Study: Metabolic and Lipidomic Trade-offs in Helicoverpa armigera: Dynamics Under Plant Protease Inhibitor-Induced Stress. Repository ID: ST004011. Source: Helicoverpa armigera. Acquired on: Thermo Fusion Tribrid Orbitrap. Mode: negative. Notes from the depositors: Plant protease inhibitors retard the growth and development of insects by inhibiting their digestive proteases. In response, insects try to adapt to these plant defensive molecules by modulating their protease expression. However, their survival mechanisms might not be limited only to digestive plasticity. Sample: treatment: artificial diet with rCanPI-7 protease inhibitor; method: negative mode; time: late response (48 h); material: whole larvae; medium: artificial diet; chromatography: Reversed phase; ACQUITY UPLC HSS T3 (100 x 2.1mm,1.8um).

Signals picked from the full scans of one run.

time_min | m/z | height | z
1.90 | 852.5147 | 1.5e4 | -
1.90 | 842.5334 | 1.1e4 | -
1.90 | 500.1856 | 1.1e4 | -
1.93 | 423.2482 | 8.3e4 | -
1.93 | 678.2263 | 6.7e4 | 1
1.93 | 433.2815 | 6.1e4 | 1
1.93 | 417.2867 | 5.3e4 | 1
1.93 | 626.2130 | 3.5e4 | 1
1.93 | 493.2578 | 2.6e4 | 1
1.93 | 746.2141 | 2.5e4 | 1
1.93 | 491.2353 | 2.5e4 | -
1.93 | 431.2448 | 2.1e4 | 1
1.93 | 740.1976 | 2.0e4 | -
1.93 | 600.2093 | 1.9e4 | -
1.93 | 694.2010 | 1.4e4 | -
1.93 | 548.3346 | 1.3e4 | -
1.93 | 890.5423 | 1.1e4 | -
1.93 | 485.2803 | 1.0e4 | -
1.96 | 271.2283 | 4.0e4 | 1
1.96 | 967.5811 | 3.7e4 | -
1.96 | 405.2420 | 3.5e4 | 1
1.96 | 402.2420 | 3.3e4 | -
1.96 | 435.2486 | 2.0e4 | -
1.96 | 590.3114 | 1.8e4 | -
1.96 | 643.2490 | 1.8e4 | 1
1.96 | 407.2577 | 1.2e4 | -
1.96 | 668.1976 | 1.2e4 | -
1.96 | 1055.6338 | 1.1e4 | -
1.96 | 397.2713 | 1.1e4 | -
1.96 | 808.1849 | 1.0e4 | -
1.96 | 814.2019 | 1.0e4 | -
1.99 | 437.2914 | 6.9e4 | 1
1.99 | 391.2858 | 6.7e4 | 1
1.99 | 393.2764 | 6.2e4 | 1
1.99 | 621.3056 | 4.1e4 | -
1.99 | 341.2701 | 3.8e4 | 1
1.99 | 666.0612 | 3.1e4 | 1
1.99 | 1013.5868 | 2.9e4 | 1
1.99 | 519.3194 | 2.4e4 | -
1.99 | 378.1510 | 2.1e4 | -
1.99 | 1035.5687 | 2.0e4 | 1
1.99 | 602.3108 | 1.4e4 | -
1.99 | 478.2653 | 1.2e4 | -
1.99 | 578.2278 | 1.1e4 | -
1.99 | 925.5345 | 1.1e4 | -
1.99 | 622.2776 | 1.1e4 | -
1.99 | 586.2776 | 1.0e4 | -
2.02 | 674.2910 | 5.4e4 | 1
2.02 | 478.2936 | 2.8e4 | 1
2.02 | 788.5459 | 2.7e4 | 1
2.02 | 591.4642 | 2.4e4 | -
2.02 | 549.2844 | 2.3e4 | 1
2.02 | 528.2866 | 2.2e4 | -
2.02 | 532.2692 | 1.9e4 | -
2.02 | 620.3218 | 1.4e4 | -
2.02 | 549.3040 | 1.2e4 | -
2.02 | 583.3133 | 1.2e4 | -
2.02 | 810.2664 | 1.2e4 | -
2.02 | 668.2743 | 1.2e4 | -
2.02 | 549.3443 | 1.2e4 | -
2.02 | 792.4816 | 1.1e4 | -
2.05 | 312.2264 | 6.6e4 | -
2.05 | 395.1537 | 2.2e4 | -
2.05 | 742.2786 | 1.9e4 | 1
2.05 | 341.2335 | 1.6e4 | -
2.05 | 627.3011 | 1.5e4 | -
2.05 | 860.4686 | 1.3e4 | 1
2.05 | 364.2496 | 1.1e4 | -
2.05 | 379.1898 | 1.1e4 | -
2.08 | 431.2031 | 5.2e4 | 1
2.08 | 515.2900 | 5.2e4 | 1
2.08 | 379.2106 | 3.1e4 | 1
2.08 | 623.4546 | 1.5e4 | -
2.08 | 329.1891 | 1.2e4 | -
2.08 | 416.2923 | 1.1e4 | -
2.08 | 447.1981 | 1.0e4 | -
2.08 | 561.1612 | 1.0e4 | -
2.11 | 449.2639 | 8.3e4 | -
2.11 | 393.1721 | 7.9e4 | 1
2.11 | 519.2545 | 4.0e4 | -
2.11 | 316.9481 | 3.4e4 | -
2.11 | 394.1459 | 2.9e4 | -
2.11 | 639.2774 | 2.8e4 | 1
2.11 | 586.2384 | 2.7e4 | -
2.11 | 440.1511 | 2.4e4 | 1
2.11 | 393.1380 | 2.2e4 | -
2.11 | 248.9606 | 2.2e4 | -
2.11 | 384.9355 | 2.0e4 | -
2.11 | 378.9188 | 2.0e4 | -
2.11 | 360.7149 | 1.9e4 | -
2.11 | 585.2389 | 1.8e4 | -
2.11 | 387.1147 | 1.7e4 | -
2.11 | 362.7147 | 1.7e4 | -
2.11 | 452.9231 | 1.6e4 | -
2.11 | 422.1408 | 1.6e4 | -
2.11 | 529.1471 | 1.6e4 | -
2.11 | 417.2531 | 1.3e4 | -
2.11 | 446.9065 | 1.3e4 | -
2.11 | 654.2263 | 1.2e4 | -
2.11 | 594.3047 | 1.2e4 | -
